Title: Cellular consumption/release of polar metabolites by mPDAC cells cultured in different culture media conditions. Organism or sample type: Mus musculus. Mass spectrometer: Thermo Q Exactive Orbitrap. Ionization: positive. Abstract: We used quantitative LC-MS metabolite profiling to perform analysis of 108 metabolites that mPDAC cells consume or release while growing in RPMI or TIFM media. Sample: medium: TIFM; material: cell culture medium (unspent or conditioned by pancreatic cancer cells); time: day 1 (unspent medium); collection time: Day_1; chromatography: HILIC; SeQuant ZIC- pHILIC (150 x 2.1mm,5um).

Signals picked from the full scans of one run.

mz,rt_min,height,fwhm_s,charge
546.428,2.23,1.0e6,20,-
388.255,2.35,1.0e6,11,1
410.327,2.39,1.8e6,13,1
344.229,2.39,1.6e6,12,1
244.191,2.39,1.1e6,11,-
172.134,2.43,1.5e6,19,1
300.202,2.45,3.6e6,8,1
192.160,2.49,5.4e7,8,1
256.176,2.49,9.5e6,6,1
239.150,2.49,7.2e6,7,1
174.149,2.49,1.8e6,10,1
299.150,2.49,1.7e6,8,1
316.176,2.49,1.2e6,8,1
239.140,2.53,5.0e6,12,1
256.166,2.53,1.3e6,14,1
195.123,2.55,7.2e6,10,1
212.150,2.55,3.5e6,10,1
353.267,2.55,1.4e6,24,1
252.109,2.59,1.1e6,12,-
105.043,2.59,1.1e6,77,-
212.096,2.63,1.2e7,53,-
257.064,2.63,3.5e6,12,1
336.361,2.63,1.4e6,35,-
104.071,2.65,7.4e6,12,-
171.113,2.65,5.5e6,63,1
190.108,2.65,2.6e6,43,1
202.181,2.67,1.8e6,45,-
198.053,2.73,2.6e6,15,1
181.027,2.73,1.5e6,15,1
104.071,2.75,7.4e6,7,1
222.053,2.77,2.3e6,15,1
168.124,2.81,1.5e6,16,1
151.097,2.81,1.4e6,16,1
309.135,2.87,7.8e6,17,-
129.076,3.19,9.3e6,10,-
129.076,3.29,1.1e7,10,-
202.181,3.49,8.3e6,8,1
168.123,3.49,1.1e6,8,-
304.301,3.49,1.1e6,62,1
151.097,3.49,1.1e6,8,1
129.076,3.51,1.7e8,4,1
239.140,3.51,5.3e6,13,1
124.087,3.51,4.5e6,6,-
257.064,3.51,1.5e6,6,-
256.166,3.51,1.5e6,11,1
190.128,3.51,1.4e6,7,-
311.130,3.51,1.2e6,7,-
123.056,3.53,6.3e8,6,1
309.134,3.53,2.7e7,7,-
163.118,3.53,1.3e7,6,1
128.072,3.53,8.4e6,7,-
131.091,3.53,6.3e6,6,-
164.082,3.53,5.1e6,7,1
124.053,3.53,4.3e6,6,-
149.102,3.53,3.0e6,6,-
308.131,3.53,2.1e6,7,-
83.061,3.53,2.0e6,120,-
81.045,3.53,1.5e6,92,-
113.071,3.53,1.2e6,6,-
141.079,3.53,1.1e6,7,-
171.150,3.55,9.2e6,10,1
170.102,3.55,1.5e6,7,-
129.081,3.55,1.5e6,7,1
129.070,3.55,1.4e6,7,-
130.073,3.55,1.4e6,7,-
125.071,3.55,1.1e6,7,-
196.071,3.59,2.6e6,8,1
144.983,3.65,8.4e6,13,1
175.109,3.67,1.4e6,11,-
166.072,3.79,1.1e6,12,-
148.043,3.81,1.7e6,11,1
81.045,3.91,1.4e6,58,-
170.082,4.10,3.0e6,12,1
83.061,4.10,1.5e6,13,-
150.113,4.10,1.2e6,15,1
139.051,4.18,1.7e6,13,1
104.071,4.34,7.4e6,5,1
234.078,4.36,1.1e6,12,1
283.124,4.50,2.3e7,16,1
282.120,4.50,1.7e6,17,-
146.064,4.50,1.4e6,16,-
268.105,4.52,2.5e6,16,1
81.045,4.66,1.3e6,21,-
325.129,4.80,2.3e6,19,-
120.104,4.82,1.7e6,12,-
141.079,4.86,2.0e7,16,-
136.062,4.86,2.1e6,15,1
104.071,4.92,5.8e6,11,-
117.085,5.05,5.2e7,5,-
114.061,5.10,1.1e6,12,-
88.076,5.12,1.9e6,17,1
86.071,5.12,1.1e6,10,-
114.066,5.14,3.7e8,16,1
227.126,5.14,6.2e7,13,1
230.144,5.14,2.4e7,12,1
83.061,5.14,1.9e6,40,-
117.085,5.16,9.0e7,12,1
115.064,5.16,3.7e6,14,1
233.163,5.16,2.3e6,12,1
136.049,5.16,1.5e6,17,-
228.123,5.16,1.3e6,12,-
333.177,5.16,1.2e6,13,1
220.119,5.18,2.1e7,20,1
115.070,5.18,1.6e7,12,-
229.149,5.18,3.8e6,19,-
114.063,5.18,2.4e6,14,-
149.102,5.18,1.8e6,13,-
81.045,5.24,1.6e6,131,-
166.092,5.42,1.2e6,14,-
166.087,5.46,1.8e8,16,1
120.081,5.46,1.6e7,16,1
207.113,5.46,3.4e6,16,1
175.117,5.46,2.2e6,16,-
213.099,5.50,1.4e6,20,1
194.085,5.50,1.2e6,19,1
104.071,5.66,7.4e6,33,-
302.125,5.74,4.1e6,13,1
150.086,5.74,2.1e6,17,-
144.066,5.74,1.6e6,17,1
137.040,5.78,2.0e6,6,-
200.055,5.80,4.3e6,20,1
345.088,5.80,4.2e6,27,-
250.105,5.82,1.8e6,17,-
137.041,5.84,4.0e6,21,-
159.028,5.86,2.5e7,20,1
228.098,5.86,5.2e6,17,1
178.073,5.86,3.9e6,19,-
164.045,5.86,1.3e6,17,-
278.102,5.86,1.2e6,14,-
142.063,5.88,2.9e7,10,-
273.085,5.88,1.4e7,13,1
240.110,5.88,8.4e6,19,1
295.067,5.88,7.3e6,13,1
364.137,5.88,3.9e6,13,1
112.051,5.88,2.1e6,14,-
154.073,5.90,7.6e6,17,1
137.046,5.92,5.5e8,19,1
138.043,5.94,7.3e6,18,1
175.002,5.94,2.0e6,21,-
182.104,5.94,1.3e6,19,-
130.159,5.96,4.4e6,25,-
137.052,5.96,3.8e6,8,1
137.061,5.96,1.3e6,11,-
137.053,5.96,1.3e6,12,1
137.024,5.96,1.1e6,6,-
137.066,5.96,1.1e6,10,-
268.141,6.06,5.3e7,13,1
273.158,6.08,2.2e6,13,1
86.097,6.12,1.5e7,15,-
219.126,6.14,2.5e6,13,-
194.085,6.14,2.2e6,15,-
343.190,6.14,1.2e6,12,1
132.102,6.16,4.8e8,15,1
133.106,6.16,3.2e7,15,1
212.096,6.16,3.1e7,15,1
173.129,6.16,7.0e6,15,1
138.122,6.16,2.9e6,13,-
209.093,6.16,2.6e6,13,1
370.234,6.16,2.0e6,12,1
134.118,6.16,1.2e6,28,-
104.071,6.18,6.2e6,26,-
276.196,6.18,1.1e6,182,-
132.115,6.24,1.1e6,14,-
104.071,6.39,7.3e6,11,-
204.132,6.39,4.5e6,17,-
85.029,6.39,2.2e6,8,-
204.111,6.39,1.8e6,18,-
204.124,6.43,6.8e8,17,1
205.122,6.43,2.0e6,14,-
185.165,6.45,2.6e6,26,-
116.064,6.45,1.3e6,13,-
167.093,6.47,9.5e6,14,-
204.139,6.49,1.1e6,17,-
119.090,6.51,1.2e7,6,-
162.077,6.51,1.6e6,17,-
132.106,6.55,1.4e6,13,-
86.097,6.57,9.1e6,15,-
168.097,6.57,3.5e6,17,-
138.122,6.57,3.0e6,15,-
132.108,6.57,2.1e6,17,-
118.092,6.61,8.1e6,15,-
118.096,6.61,1.8e6,15,-
321.203,6.61,1.3e6,6,-
118.091,6.63,1.2e7,14,-
118.083,6.63,8.5e6,7,-
118.074,6.63,4.8e6,11,-
118.100,6.63,3.7e6,7,-
118.079,6.63,1.5e6,10,-
159.497,6.63,1.2e6,10,-
637.993,6.63,1.1e6,7,-
119.084,6.65,5.7e6,13,1
134.106,6.65,1.1e6,18,-
118.087,6.67,1.8e9,13,1
400.183,6.67,4.6e6,13,-
404.172,6.67,1.4e6,14,-
235.166,6.69,1.6e7,11,1
273.077,6.69,1.1e7,17,1
176.140,6.69,2.0e6,12,-
269.089,6.71,3.6e7,15,1
118.090,6.71,1.6e7,13,-
118.095,6.71,2.9e6,12,-
295.059,6.71,2.9e6,15,-
118.079,6.71,2.3e6,12,-
159.502,6.71,1.2e6,7,-
118.097,6.73,3.5e6,7,-
141.034,6.75,8.9e6,19,1
372.152,6.75,1.6e6,17,-
291.071,6.77,6.6e6,20,1
332.097,6.77,1.7e6,18,-
418.140,6.83,1.6e6,11,-
473.179,6.83,1.2e6,13,-
150.053,6.85,1.3e6,14,-
150.059,6.89,1.8e8,18,1
133.032,6.89,2.1e7,15,1
104.053,6.89,1.6e6,13,-
205.098,6.91,3.1e7,19,1
155.076,6.91,2.5e6,15,-
188.071,6.97,1.8e7,18,1
114.067,7.03,1.8e6,5,-
112.051,7.07,1.1e6,6,-
112.051,7.13,2.8e6,4,-
112.051,7.21,3.9e6,5,-
244.093,7.23,3.7e7,16,1
135.067,7.23,2.9e6,18,-
487.180,7.23,2.4e6,12,1
130.050,7.23,1.7e6,28,1
266.076,7.23,1.0e6,16,1
165.097,7.33,1.3e7,13,-
147.086,7.33,4.9e6,13,-
104.071,7.35,1.2e7,63,-
189.087,7.39,6.5e6,10,1
211.069,7.39,3.0e6,8,1
139.051,7.47,6.0e6,8,1
190.108,7.47,5.6e6,36,-
104.071,7.49,1.3e7,30,-
130.087,7.51,1.8e7,5,-
163.081,7.55,2.7e6,11,-
263.153,7.59,1.2e6,12,-
261.091,7.59,1.0e6,12,1
171.113,7.61,7.5e6,161,-
265.159,7.61,6.5e6,12,-
136.107,7.63,1.8e6,13,-
130.087,7.65,4.6e7,11,1
118.087,7.69,1.5e8,13,1
119.090,7.69,8.2e6,13,1
159.113,7.69,2.6e6,13,1
88.076,7.69,1.3e6,148,-
72.081,7.71,7.2e6,5,1
123.103,7.71,5.3e6,12,-
81.045,7.71,1.2e6,93,1
251.119,7.73,4.6e6,12,-
72.081,7.77,6.0e6,6,-
117.074,7.85,2.5e6,4,-
70.065,7.89,2.6e6,5,-
338.343,7.89,1.6e6,81,1
121.082,7.93,1.1e6,15,-
116.066,7.95,1.8e6,12,-
183.116,7.97,1.1e7,12,-
116.064,7.97,1.6e6,8,-
74.079,7.99,4.5e6,7,-
116.083,7.99,1.9e6,6,-
121.091,7.99,1.7e6,12,-
116.077,7.99,1.1e6,14,-
120.084,8.01,9.1e6,13,-
116.071,8.03,5.4e8,11,1
121.088,8.03,2.9e8,14,1
117.074,8.03,3.1e7,14,1
70.065,8.03,1.1e7,13,1
231.135,8.03,4.3e6,9,1
236.151,8.03,4.1e6,9,1
162.114,8.03,2.2e6,14,-
157.098,8.05,3.7e6,17,-
198.089,8.05,1.0e6,12,-
122.081,8.07,1.4e7,17,1
116.059,8.07,2.2e6,6,-
327.159,8.07,1.5e6,12,1
121.075,8.07,1.1e6,12,-
74.079,8.09,4.2e6,7,-
88.076,8.09,1.4e6,106,-
116.076,8.10,3.7e6,8,-
438.228,8.10,1.3e6,9,-
189.124,8.12,5.3e6,13,1
197.151,8.12,1.6e6,12,-
510.218,8.16,2.4e6,11,-
361.120,8.16,1.2e6,11,-
509.222,8.16,1.2e6,11,-
345.146,8.18,2.2e7,12,1
340.191,8.18,9.0e6,12,-
323.164,8.18,2.8e6,13,-
339.195,8.18,2.1e6,12,-
155.093,8.18,1.3e6,20,-
504.239,8.18,1.2e6,8,1
180.075,8.20,3.5e7,14,1
344.151,8.20,5.1e6,12,-
105.043,8.20,2.8e6,18,-
221.102,8.20,2.0e6,15,-
279.094,8.20,1.7e6,20,-
158.093,8.20,1.7e6,14,-
194.085,8.20,1.6e6,28,1
175.120,8.20,1.4e6,13,-
191.112,8.20,1.1e6,21,-
182.082,8.22,4.0e7,14,1
212.096,8.22,3.3e7,51,1
234.078,8.22,4.4e6,18,1
136.076,8.24,4.6e6,13,1
165.055,8.24,3.9e6,13,-
284.049,8.28,2.0e6,20,-
162.097,8.42,1.9e6,8,-
162.132,8.44,2.3e6,14,-
162.124,8.44,1.7e6,12,-
162.113,8.48,1.1e9,12,1
163.110,8.50,3.1e6,13,-
162.106,8.52,8.0e6,12,-
162.107,8.52,5.9e6,12,-
162.122,8.52,3.0e6,11,-
162.093,8.52,2.3e6,13,-
162.135,8.52,1.6e6,18,-
144.102,8.58,6.4e6,13,1
194.118,8.60,1.5e6,157,-
385.130,8.60,1.3e6,14,-
104.071,8.64,2.1e7,40,1
399.177,8.64,1.2e6,13,-
171.070,8.68,2.0e7,12,1
166.054,8.70,1.0e7,13,1
154.044,8.70,1.0e6,12,-
108.084,8.72,1.4e6,11,-
104.071,8.78,1.8e7,12,-
106.087,8.78,2.8e6,13,1
235.121,8.82,1.7e6,12,-
90.055,8.98,3.9e6,11,1
258.111,9.04,3.8e6,12,1
713.068,9.12,1.5e6,13,1
711.071,9.12,1.2e6,13,1
122.073,9.14,6.4e6,7,-
148.118,9.14,3.0e6,14,-
124.071,9.14,2.1e6,6,-
180.108,9.24,3.0e6,15,-
120.066,9.26,4.1e7,4,1
137.083,9.26,1.9e7,8,-
130.108,9.26,4.1e6,9,-
203.053,9.26,1.4e6,11,1
148.118,9.27,2.4e7,12,-
104.071,9.29,9.6e6,13,1
102.055,9.31,2.8e6,11,-
190.108,9.33,2.7e6,13,-
74.060,9.33,2.0e6,11,-
198.098,9.33,1.1e6,15,-
156.077,9.35,2.3e8,9,1
120.066,9.35,9.2e7,8,1
162.097,9.35,6.8e7,9,-
124.079,9.35,6.0e6,11,-
110.072,9.35,1.9e6,8,-
157.074,9.35,1.9e6,12,-
81.045,9.35,1.5e6,46,-
115.088,9.35,1.4e6,8,-
194.085,9.35,1.3e6,12,-
124.071,9.37,6.3e6,21,-
161.094,9.37,2.7e6,8,-
336.088,9.37,2.0e6,8,-
72.056,9.39,1.2e6,4,-
259.108,9.39,1.1e6,7,-
132.096,9.41,2.9e6,6,-
178.059,9.41,2.1e6,11,-
258.097,9.41,1.8e6,7,-
258.111,9.45,2.4e8,16,1
266.138,9.45,9.6e6,13,-
638.018,9.45,2.5e6,6,-
341.051,9.45,1.8e6,12,-
283.111,9.45,1.1e6,6,-
90.055,9.47,3.2e7,6,-
132.091,9.47,1.5e7,6,-
132.064,9.47,1.1e7,14,-
132.037,9.47,5.5e6,12,-
188.446,9.47,2.7e6,9,-
132.050,9.47,2.2e6,6,-
72.056,9.49,5.3e6,11,-
395.815,9.49,1.3e6,21,-
264.963,9.49,1.2e6,9,-
506.441,9.49,1.2e6,14,-
71.804,9.49,1.1e6,14,-
97.533,9.49,1.1e6,20,-
115.618,9.49,1.1e6,22,-
284.107,9.51,4.3e6,13,-
424.001,9.51,3.8e6,13,-
335.012,9.51,2.9e6,7,-
86.097,9.51,2.4e6,15,-
250.888,9.51,1.8e6,20,-
162.562,9.51,1.7e6,9,-
184.731,9.51,1.5e6,19,-
437.019,9.51,1.5e6,11,-
119.329,9.51,1.5e6,18,-
294.450,9.51,1.4e6,7,-
99.431,9.51,1.3e6,9,-
132.077,9.53,7.0e9,19,1
133.080,9.53,3.2e8,19,1
133.074,9.53,7.2e7,19,1
389.180,9.53,5.7e6,8,-
280.093,9.53,5.4e6,18,-
362.085,9.53,5.4e6,13,-
87.079,9.53,4.3e6,18,-
